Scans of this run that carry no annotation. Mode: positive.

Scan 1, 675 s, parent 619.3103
#1 74.0970; 11
#2 142.9388; 4
#3 151.0347; 1
#4 183.1626; 9
#5 218.8065; 2
#6 218.8323; 2
#7 239.0872; 2
#8 499.3607; 20
#9 539.3541; 2
#10 619.3099; 100

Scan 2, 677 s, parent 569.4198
#1 57.0706; 11
#2 64.9782; 2
#3 74.0970; 100
#4 75.1002; 10
#5 80.9485; 2
#6 220.1813; 3
#7 220.2003; 3
#8 475.2879; 2
#9 557.7373; 2

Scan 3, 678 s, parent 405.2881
#1 74.0971; 100
#2 129.9881; 9
#3 185.1604; 9
#4 216.9281; 23
#5 216.9539; 17
#6 285.1315; 6
#7 303.3275; 14

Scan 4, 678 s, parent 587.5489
#1 115.0225; 2
#2 129.9883; 3
#3 179.9078; 2
#4 216.9922; 18
#5 587.5474; 100

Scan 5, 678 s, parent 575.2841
#1 63.9190; 4
#2 71.0341; 2
#3 74.0968; 3
#4 80.9481; 2
#5 129.9869; 2
#6 137.1063; 3
#7 142.9385; 7
#8 144.8769; 2
#9 455.3347; 21
#10 575.2808; 100

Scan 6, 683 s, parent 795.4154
#1 83.1021; 2
#2 142.9391; 3
#3 174.0260; 2
#4 182.0809; 3
#5 249.8051; 3
#6 303.3341; 3
#7 675.4667; 27
#8 705.2263; 2
#9 795.4156; 100

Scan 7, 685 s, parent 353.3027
#1 80.9484; 69
#2 90.9770; 61
#3 129.9876; 12
#4 158.9640; 14
#5 218.0204; 22
#6 218.0460; 13
#7 243.7611; 8
#8 263.2147; 8
#9 303.3143; 8
#10 353.3027; 100

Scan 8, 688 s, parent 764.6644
#1 53.9330; 1
#2 84.9600; 4
#3 84.9664; 1
#4 191.1595; 1
#5 303.3224; 1
#6 357.1463; 1
#7 483.3919; 33
#8 483.4737; 1
#9 485.4079; 31
#10 764.6636; 100

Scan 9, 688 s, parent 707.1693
#1 105.9126; 4
#2 121.0211; 3
#3 142.9389; 8
#4 176.8353; 4
#5 216.9238; 3
#6 239.0861; 4
#7 287.1479; 5
#8 587.4125; 100
#9 707.1703; 69

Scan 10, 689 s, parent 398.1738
#1 74.0970; 9
#2 80.9484; 9
#3 279.0773; 6
#4 303.3363; 15
#5 341.8426; 5
#6 357.1468; 100
#7 398.1720; 6

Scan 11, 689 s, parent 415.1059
#1 80.9484; 33
#2 82.9452; 9
#3 90.9772; 5
#4 136.8459; 4
#5 179.9487; 5
#6 272.0979; 4
#7 336.0610; 5
#8 357.1469; 100
#9 360.2221; 6
#10 398.1700; 6

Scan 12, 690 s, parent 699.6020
#1 57.0843; 4
#2 105.0005; 8
#3 163.1236; 4
#4 217.0167; 23
#5 303.3394; 6
#6 380.8382; 3
#7 418.3297; 13
#8 500.4097; 11
#9 699.6031; 100

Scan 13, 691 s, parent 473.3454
#1 74.0970; 34
#2 80.9484; 16
#3 303.3356; 7
#4 357.1472; 25
#5 473.3459; 100

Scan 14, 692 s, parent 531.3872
#1 74.0968; 5
#2 80.9481; 7
#3 154.8865; 5
#4 305.0366; 5
#5 307.3743; 6
#6 354.3689; 5
#7 357.1474; 16
#8 531.3888; 100

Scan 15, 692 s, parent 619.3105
#1 64.9786; 2
#2 74.0971; 5
#3 142.9389; 4
#4 183.1634; 3
#5 223.1339; 3
#6 357.1473; 8
#7 499.3609; 21
#8 619.3083; 100

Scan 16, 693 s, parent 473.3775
#1 51.9336; 9
#2 74.0971; 100
#3 80.9482; 33
#4 107.8705; 9
#5 111.9224; 10
#6 177.2010; 10
#7 303.3307; 11
#8 357.1459; 62
#9 455.1079; 10

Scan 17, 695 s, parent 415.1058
#1 80.9485; 25
#2 82.9454; 7
#3 99.0389; 4
#4 171.0136; 4
#5 216.8109; 32
#6 303.3286; 8
#7 357.1472; 100
#8 398.1736; 7

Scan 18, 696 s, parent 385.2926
#1 58.8943; 4
#2 74.0972; 4
#3 121.0186; 5
#4 123.1271; 6
#5 159.8179; 5
#6 303.3366; 9
#7 337.8738; 5
#8 385.2931; 100

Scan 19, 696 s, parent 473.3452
#1 56.9748; 5
#2 74.0971; 34
#3 80.9485; 12
#4 85.0064; 4
#5 131.0668; 4
#6 303.3137; 10
#7 303.3481; 6
#8 357.1466; 25
#9 428.9292; 4
#10 473.3449; 100

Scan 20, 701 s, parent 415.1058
#1 64.9780; 4
#2 80.9485; 27
#3 82.9453; 7
#4 90.9777; 5
#5 172.1289; 4
#6 180.9593; 4
#7 303.3335; 6
#8 357.1470; 100
#9 357.1925; 4
#10 398.1751; 5

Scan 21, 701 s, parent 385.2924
#1 219.7629; 19
#2 303.3265; 5
#3 385.2927; 100

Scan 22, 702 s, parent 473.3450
#1 69.8782; 5
#2 74.0970; 29
#3 77.9024; 4
#4 80.9486; 12
#5 109.9797; 5
#6 115.0237; 5
#7 219.0329; 18
#8 303.3415; 7
#9 357.1466; 20
#10 473.3455; 100

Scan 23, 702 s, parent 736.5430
#1 57.0706; 13
#2 74.0970; 100
#3 327.0781; 2
#4 383.1406; 4
#5 439.2031; 6
#6 495.2658; 11
#7 551.3285; 5
#8 607.3906; 4
#9 663.4553; 1

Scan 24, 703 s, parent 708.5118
#1 57.0705; 12
#2 303.3123; 9
#3 303.3457; 6
#4 327.0782; 23
#5 383.1412; 37
#6 439.2036; 54
#7 495.2655; 100
#8 521.7117; 6
#9 551.3262; 40
#10 607.3901; 26

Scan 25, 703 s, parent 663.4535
#1 55.0283; 4
#2 57.0706; 21
#3 251.0471; 3
#4 327.0777; 35
#5 383.1407; 48
#6 439.2031; 61
#7 495.2660; 100
#8 551.3289; 37
#9 607.3937; 9
#10 663.4628; 6

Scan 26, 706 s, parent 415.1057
#1 59.8933; 3
#2 64.9781; 4
#3 80.9485; 24
#4 82.9454; 5
#5 180.0852; 4
#6 195.8764; 4
#7 303.3343; 6
#8 357.1470; 100
#9 398.1717; 8

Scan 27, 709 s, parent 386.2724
#1 57.0707; 14
#2 74.0970; 100
#3 213.1672; 6

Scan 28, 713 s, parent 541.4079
#1 80.9482; 6
#2 110.0288; 5
#3 140.0647; 5
#4 167.1856; 5
#5 303.3347; 10
#6 357.1456; 22
#7 437.3624; 8
#8 495.4009; 22
#9 534.9609; 6
#10 541.4090; 100

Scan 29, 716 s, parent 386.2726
#1 53.9300; 4
#2 57.0708; 15
#3 74.0970; 100
#4 137.1764; 4
#5 214.9707; 4
#6 216.7638; 31
#7 303.3184; 10
#8 355.9929; 4
#9 358.4005; 4

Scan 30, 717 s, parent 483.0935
#1 68.9388; 5
#2 80.9482; 14
#3 303.3225; 18
#4 339.9030; 6
#5 357.1472; 100
#6 398.1716; 7

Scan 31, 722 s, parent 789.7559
#1 56.0502; 3
#2 67.0549; 1
#3 69.0705; 2
#4 74.0970; 4
#5 109.1015; 7
#6 137.0962; 2
#7 154.1226; 100
#8 171.1492; 88
#9 418.3678; 4
#10 435.3944; 13

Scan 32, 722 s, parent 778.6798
#1 64.9782; 2
#2 74.0973; 3
#3 280.1341; 2
#4 441.7146; 2
#5 497.4084; 32
#6 499.4233; 29
#7 778.6796; 100

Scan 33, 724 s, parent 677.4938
#1 74.0971; 100
#2 77.9648; 3
#3 186.1480; 4
#4 216.7521; 18
#5 303.3247; 8
#6 357.1476; 7
#7 559.4551; 3

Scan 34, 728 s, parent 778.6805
#1 64.9779; 5
#2 217.0112; 20
#3 217.0361; 7
#4 225.7933; 4
#5 229.8776; 3
#6 303.3415; 6
#7 429.4974; 3
#8 497.4095; 28
#9 499.4247; 27
#10 778.6802; 100

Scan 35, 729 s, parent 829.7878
#1 74.0970; 7
#2 196.1699; 100
#3 213.1963; 43
#4 303.3258; 5
#5 338.7770; 4
#6 460.4164; 5
#7 475.4267; 4
#8 477.4452; 4
#9 480.3529; 4
#10 673.3696; 4

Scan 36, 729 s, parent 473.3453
#1 57.9243; 5
#2 61.9837; 5
#3 63.9734; 5
#4 64.9782; 5
#5 74.0972; 43
#6 80.9485; 16
#7 238.0096; 5
#8 357.1472; 25
#9 473.3456; 100

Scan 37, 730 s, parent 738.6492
#1 64.9781; 3
#2 74.0971; 11
#3 82.0703; 5
#4 457.3764; 58
#5 645.7026; 3
#6 738.6484; 100

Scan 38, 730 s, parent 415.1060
#1 80.9485; 25
#2 82.9457; 6
#3 127.9481; 4
#4 135.9282; 4
#5 171.0143; 6
#6 301.7492; 4
#7 357.1470; 100

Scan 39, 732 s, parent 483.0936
#1 79.9590; 5
#2 80.9485; 14
#3 89.0602; 6
#4 198.0549; 5
#5 303.3225; 9
#6 357.1474; 100
#7 357.4224; 6
#8 398.1703; 5

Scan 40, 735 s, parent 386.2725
#1 57.0704; 22
#2 74.0970; 100
#3 280.9165; 6
#4 303.3240; 10

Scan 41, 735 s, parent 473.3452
#1 54.9455; 5
#2 55.0777; 5
#3 64.9780; 6
#4 74.0969; 41
#5 80.9482; 10
#6 219.0335; 23
#7 285.8365; 6
#8 338.2988; 6
#9 357.1467; 21
#10 473.3463; 100

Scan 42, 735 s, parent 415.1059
#1 80.9486; 22
#2 82.9455; 7
#3 192.9430; 4
#4 234.8621; 4
#5 255.8607; 4
#6 303.3264; 11
#7 357.1473; 100
#8 398.1724; 5

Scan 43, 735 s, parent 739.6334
#1 74.0971; 6
#2 102.0970; 6
#3 110.9045; 7
#4 221.2537; 5
#5 303.3128; 9
#6 458.3659; 29
#7 739.6374; 100

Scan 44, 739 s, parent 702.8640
#1 64.9780; 6
#2 89.0601; 5
#3 90.9772; 69
#4 99.9177; 5
#5 124.1034; 5
#6 129.9876; 16
#7 158.9642; 65
#8 221.7457; 13
#9 226.9511; 100

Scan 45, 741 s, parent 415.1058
#1 54.0710; 3
#2 80.9484; 24
#3 82.9454; 5
#4 119.1297; 3
#5 171.0142; 4
#6 219.0270; 16
#7 231.8522; 3
#8 256.9445; 3
#9 357.1472; 100
#10 398.1700; 5

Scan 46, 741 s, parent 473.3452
#1 71.0977; 6
#2 74.0971; 27
#3 80.9482; 15
#4 118.9089; 6
#5 236.9407; 6
#6 248.1528; 5
#7 249.8703; 5
#8 354.6987; 6
#9 357.1469; 19
#10 473.3438; 100

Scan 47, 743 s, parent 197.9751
#1 50.8976; 5
#2 62.9825; 100
#3 63.9318; 5
#4 85.9983; 9
#5 90.9771; 6
#6 120.1121; 4
#7 129.9879; 65
#8 142.1591; 41
#9 146.8662; 5

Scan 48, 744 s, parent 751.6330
#1 74.0976; 3
#2 129.9882; 7
#3 235.0530; 2
#4 357.1420; 3
#5 422.4641; 2
#6 453.9594; 3
#7 470.3604; 16
#8 472.3787; 16
#9 476.0087; 2
#10 751.6317; 100

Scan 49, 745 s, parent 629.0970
#1 64.9784; 4
#2 90.9769; 11
#3 232.8451; 5
#4 303.3122; 6
#5 303.3443; 6
#6 315.2204; 4
#7 357.1472; 100
#8 398.1754; 6
#9 425.1354; 10
#10 517.3675; 5

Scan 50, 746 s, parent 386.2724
#1 57.0706; 15
#2 74.0970; 100
#3 224.7647; 5
#4 303.3130; 7

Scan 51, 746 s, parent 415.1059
#1 80.9485; 30
#2 82.9458; 5
#3 112.0975; 3
#4 357.1472; 100
#5 398.1743; 5

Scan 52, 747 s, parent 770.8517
#1 74.0972; 9
#2 90.9771; 70
#3 129.9881; 18
#4 158.9642; 54
#5 226.9520; 100
#6 265.9630; 10
#7 303.3274; 15
#8 344.0033; 7
#9 357.1487; 7
#10 362.9250; 8

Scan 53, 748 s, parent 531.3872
#1 57.0706; 9
#2 59.0417; 4
#3 71.0863; 11
#4 73.0290; 7
#5 90.9770; 6
#6 105.0008; 23
#7 138.8994; 5
#8 252.3087; 5
#9 357.1489; 6
#10 531.3875; 100

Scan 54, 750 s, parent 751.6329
#1 80.9484; 4
#2 147.0376; 4
#3 303.3278; 10
#4 470.3590; 19
#5 472.3774; 20
#6 505.1166; 4
#7 751.6331; 100

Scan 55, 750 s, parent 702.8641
#1 75.9701; 6
#2 80.9482; 6
#3 90.9771; 72
#4 129.9879; 21
#5 158.9644; 72
#6 178.1341; 4
#7 226.9517; 100
#8 265.9630; 5
#9 355.9011; 6
#10 362.9255; 8

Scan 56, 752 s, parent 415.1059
#1 80.9485; 31
#2 82.9457; 8
#3 108.9417; 3
#4 130.8848; 3
#5 219.0124; 11
#6 248.2756; 3
#7 303.3180; 4
#8 357.1472; 100
#9 390.7188; 4
#10 398.1743; 6

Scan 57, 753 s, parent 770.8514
#1 74.0976; 5
#2 90.9772; 50
#3 129.9884; 10
#4 158.9643; 47
#5 226.9516; 100
#6 265.9595; 6
#7 362.9263; 11
#8 381.7242; 5
#9 507.4908; 5
#10 725.8766; 5

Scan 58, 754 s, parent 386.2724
#1 57.0705; 14
#2 64.0835; 5
#3 74.0971; 100

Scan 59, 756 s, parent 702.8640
#1 80.9485; 5
#2 89.0603; 4
#3 90.9772; 73
#4 129.9878; 15
#5 158.9642; 60
#6 197.9306; 4
#7 226.9516; 100
#8 432.0657; 3

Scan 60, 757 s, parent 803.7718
#1 56.0503; 2
#2 74.0971; 6
#3 168.1384; 100
#4 185.1649; 65
#5 186.1492; 4
#6 357.1491; 7
#7 432.3822; 11
#8 449.4117; 13

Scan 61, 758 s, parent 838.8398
#1 64.9782; 6
#2 74.0968; 7
#3 90.9772; 60
#4 129.9880; 11
#5 158.9641; 49
#6 226.9515; 100
#7 362.9259; 14
#8 521.7507; 6

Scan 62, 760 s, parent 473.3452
#1 64.9781; 7
#2 74.0970; 30
#3 80.9483; 9
#4 110.9524; 4
#5 135.9592; 4
#6 254.0344; 5
#7 309.1282; 6
#8 357.1466; 15
#9 473.3452; 100

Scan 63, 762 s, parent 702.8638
#1 90.9772; 90
#2 129.9878; 21
#3 158.9642; 69
#4 226.9516; 100
#5 226.9759; 7
#6 265.9633; 6
#7 303.3370; 10
#8 304.9774; 5
#9 362.9247; 6
#10 449.5315; 4

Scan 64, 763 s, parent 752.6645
#1 80.9485; 8
#2 90.9773; 11
#3 129.9870; 6
#4 216.9218; 11
#5 218.9193; 12
#6 226.9510; 15
#7 303.3404; 8
#8 344.8616; 7
#9 471.3940; 59
#10 752.6622; 100

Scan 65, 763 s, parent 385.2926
#1 66.0468; 5
#2 247.1001; 5
#3 309.8028; 6
#4 385.2927; 100

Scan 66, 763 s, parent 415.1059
#1 80.9484; 27
#2 82.9455; 10
#3 90.9770; 7
#4 208.1320; 5
#5 216.9797; 24
#6 217.0055; 9
#7 218.9209; 6
#8 300.0038; 5
#9 303.3294; 9
#10 357.1468; 100

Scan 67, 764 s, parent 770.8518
#1 90.9773; 57
#2 129.9876; 15
#3 158.9643; 47
#4 216.9237; 5
#5 219.7628; 11
#6 226.9517; 100
#7 265.9609; 6
#8 270.9882; 5
#9 294.9405; 4
#10 362.9267; 9

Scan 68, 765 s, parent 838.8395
#1 74.0970; 7
#2 90.9772; 43
#3 129.9877; 13
#4 158.9643; 56
#5 226.9520; 100
#6 265.9606; 10
#7 294.9397; 11
#8 362.9267; 20
#9 366.9163; 6
#10 371.1585; 6

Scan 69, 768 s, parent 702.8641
#1 90.9772; 77
#2 129.9879; 13
#3 156.1749; 8
#4 158.9642; 60
#5 226.9516; 100
#6 255.9334; 5
#7 265.9630; 4
#8 303.3134; 5
#9 303.3471; 4
#10 362.9274; 8

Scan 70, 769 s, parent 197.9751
#1 62.9824; 100
#2 81.0467; 5
#3 85.9982; 14
#4 90.9769; 10
#5 129.9878; 83
#6 131.0212; 5
#7 142.1594; 37

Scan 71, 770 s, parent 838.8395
#1 90.9771; 51
#2 129.9874; 12
#3 158.9640; 53
#4 226.9516; 100
#5 294.9393; 11
#6 303.3275; 11
#7 362.9277; 22
#8 430.9131; 5
#9 495.0150; 5
#10 624.0341; 5

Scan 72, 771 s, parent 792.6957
#1 88.0751; 5
#2 137.0522; 2
#3 216.7961; 18
#4 216.9235; 3
#5 303.3111; 3
#6 303.3462; 4
#7 511.4232; 30
#8 513.4397; 33
#9 792.6946; 100

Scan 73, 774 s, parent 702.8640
#1 90.9771; 76
#2 129.9879; 14
#3 156.1745; 8
#4 158.9643; 66
#5 226.9514; 100
#6 236.9847; 4
#7 265.9611; 7
#8 294.9397; 4
#9 303.3366; 4
#10 304.9738; 4

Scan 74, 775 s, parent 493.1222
#1 303.3297; 5
#2 357.1470; 100
#3 398.1753; 5
#4 413.3262; 27
#5 454.4074; 4

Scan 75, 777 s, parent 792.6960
#1 88.0747; 4
#2 198.1651; 1
#3 198.1836; 1
#4 216.9240; 1
#5 222.2805; 1
#6 226.9525; 1
#7 511.4240; 28
#8 513.4387; 26
#9 753.5890; 1
#10 792.6956; 100

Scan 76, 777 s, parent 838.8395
#1 90.9772; 47
#2 129.9876; 13
#3 158.9642; 56
#4 226.9515; 100
#5 256.2061; 5
#6 265.9637; 6
#7 294.9389; 9
#8 362.9265; 16
#9 430.9081; 6
#10 547.9246; 6

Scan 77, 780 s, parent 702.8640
#1 90.9772; 59
#2 129.9877; 12
#3 156.1747; 6
#4 158.9642; 55
#5 218.0191; 3
#6 224.2828; 3
#7 226.9516; 100
#8 265.9635; 4
#9 362.9228; 5
#10 371.1664; 4

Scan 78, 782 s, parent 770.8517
#1 90.9771; 68
#2 129.9879; 12
#3 158.9641; 58
#4 205.2463; 5
#5 210.1856; 34
#6 226.9517; 100
#7 227.2132; 9
#8 265.9614; 6
#9 362.9274; 12
#10 371.1651; 5

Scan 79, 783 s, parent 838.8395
#1 90.9772; 51
#2 129.9879; 15
#3 158.9641; 64
#4 226.9516; 100
#5 240.9461; 6
#6 265.9628; 6
#7 294.9394; 9
#8 303.3318; 9
#9 362.9255; 18
#10 562.1765; 6

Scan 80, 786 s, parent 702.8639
#1 80.9486; 3
#2 90.9772; 76
#3 129.9880; 11
#4 156.1746; 3
#5 158.9642; 62
#6 226.9263; 5
#7 226.9517; 100
#8 265.9614; 4
#9 362.9276; 6
#10 371.1629; 5

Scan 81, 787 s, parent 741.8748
#1 62.9826; 6
#2 90.9771; 47
#3 129.9877; 100
#4 158.9642; 38
#5 197.9744; 21
#6 226.9515; 49
#7 265.9622; 69
#8 317.8790; 5
#9 371.1597; 8
#10 375.6649; 5

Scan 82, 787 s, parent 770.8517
#1 90.9771; 63
#2 129.9877; 10
#3 158.9641; 51
#4 210.1849; 9
#5 217.9834; 10
#6 226.9516; 100
#7 265.9623; 6
#8 294.9384; 5
#9 362.9252; 7
#10 371.1623; 5

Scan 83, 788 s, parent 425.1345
#1 71.0993; 5
#2 90.9771; 5
#3 181.0449; 5
#4 216.9728; 16
#5 216.9996; 19
#6 303.3292; 9
#7 357.1470; 100

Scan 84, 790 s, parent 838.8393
#1 90.9772; 55
#2 129.9876; 12
#3 158.9643; 53
#4 217.1739; 25
#5 226.9517; 100
#6 265.9612; 7
#7 294.9387; 6
#8 303.3348; 7
#9 362.9256; 15
#10 430.9117; 6

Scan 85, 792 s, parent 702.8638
#1 80.9484; 3
#2 90.9771; 70
#3 129.9874; 11
#4 156.1750; 3
#5 158.9642; 63
#6 226.9260; 5
#7 226.9516; 100
#8 265.9628; 4
#9 362.9270; 5
#10 371.1622; 5

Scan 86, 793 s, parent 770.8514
#1 90.9772; 61
#2 129.9881; 10
#3 158.9642; 56
#4 210.1851; 17
#5 226.9515; 100
#6 226.9756; 6
#7 265.9617; 7
#8 294.9393; 5
#9 362.9264; 6
#10 371.1631; 7

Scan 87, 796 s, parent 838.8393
#1 90.9773; 48
#2 129.9875; 12
#3 158.9641; 52
#4 217.0673; 21
#5 217.0942; 6
#6 226.9517; 100
#7 265.9616; 5
#8 303.3309; 7
#9 362.9274; 20
#10 371.1595; 9

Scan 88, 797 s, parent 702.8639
#1 90.9772; 77
#2 129.9879; 12
#3 158.9642; 66
#4 218.8157; 8
#5 226.9516; 100
#6 265.9616; 3
#7 308.9735; 3
#8 347.2248; 2
#9 362.9249; 5
#10 371.1637; 7

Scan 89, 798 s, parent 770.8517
#1 74.0971; 4
#2 90.9772; 55
#3 129.9878; 11
#4 158.9641; 53
#5 210.1847; 8
#6 218.7703; 11
#7 226.9517; 100
#8 294.9390; 5
#9 362.9266; 9
#10 371.1632; 5

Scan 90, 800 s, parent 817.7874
#1 74.0970; 3
#2 84.0810; 1
#3 135.1154; 1
#4 182.1541; 100
#5 198.2224; 4
#6 199.1806; 48
#7 200.1637; 1
#8 371.1621; 3
#9 446.4008; 9
#10 463.4244; 11

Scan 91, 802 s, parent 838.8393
#1 80.9485; 4
#2 90.9771; 55
#3 129.9879; 14
#4 158.9641; 45
#5 226.9515; 100
#6 265.9601; 5
#7 279.7058; 4
#8 294.9384; 6
#9 362.9259; 23
#10 430.9162; 4

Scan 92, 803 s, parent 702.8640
#1 80.9482; 4
#2 90.9772; 75
#3 110.0970; 3
#4 129.9879; 11
#5 158.9642; 68
#6 218.8149; 8
#7 226.9517; 100
#8 265.9620; 6
#9 362.9258; 5
#10 371.1633; 9

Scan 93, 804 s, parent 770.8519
#1 80.9483; 4
#2 90.9771; 56
#3 129.9876; 12
#4 158.9641; 59
#5 226.9516; 100
#6 265.9624; 5
#7 294.9410; 4
#8 304.9694; 4
#9 362.9250; 8
#10 371.1582; 5

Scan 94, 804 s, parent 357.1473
#1 62.9361; 6
#2 303.3315; 7
#3 357.1467; 100

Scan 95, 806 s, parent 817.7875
#1 74.0969; 2
#2 95.0860; 2
#3 182.1541; 100
#4 198.2222; 3
#5 199.1806; 51
#6 217.8669; 4
#7 303.3294; 1
#8 371.1634; 2
#9 446.4001; 10
#10 463.4252; 12

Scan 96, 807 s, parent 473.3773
#1 57.0709; 6
#2 64.9782; 4
#3 74.0971; 100
#4 167.9652; 5
#5 217.2247; 33
#6 303.3089; 6
#7 349.3732; 5
#8 425.9257; 5

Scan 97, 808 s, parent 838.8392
#1 90.9772; 60
#2 129.9879; 12
#3 158.9644; 60
#4 217.8144; 8
#5 217.8387; 7
#6 226.9516; 100
#7 255.9331; 6
#8 265.9616; 6
#9 303.3319; 7
#10 362.9264; 15

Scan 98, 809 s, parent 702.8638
#1 80.9477; 3
#2 90.9772; 77
#3 129.9876; 11
#4 158.9642; 66
#5 226.9258; 4
#6 226.9516; 100
#7 265.9644; 3
#8 303.3181; 6
#9 362.9242; 7
#10 371.1600; 5

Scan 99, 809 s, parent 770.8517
#1 90.9772; 63
#2 129.9876; 14
#3 158.9641; 63
#4 226.9516; 100
#5 265.9608; 6
#6 294.9406; 4
#7 303.3241; 6
#8 362.9241; 11
#9 371.1624; 8
#10 729.7382; 4

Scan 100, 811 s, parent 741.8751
#1 90.9772; 68
#2 129.9878; 100
#3 158.9640; 46
#4 188.7846; 7
#5 197.9750; 22
#6 226.9519; 56
#7 265.9619; 76
#8 303.3320; 16
#9 371.1626; 7
#10 720.4852; 7

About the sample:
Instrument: Q Exactive HF
Study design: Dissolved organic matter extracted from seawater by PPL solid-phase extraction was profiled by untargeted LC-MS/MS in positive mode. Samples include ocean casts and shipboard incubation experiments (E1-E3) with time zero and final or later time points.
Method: LC-MS/MS positive mode, Q Exactive HF
Run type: blank
Project: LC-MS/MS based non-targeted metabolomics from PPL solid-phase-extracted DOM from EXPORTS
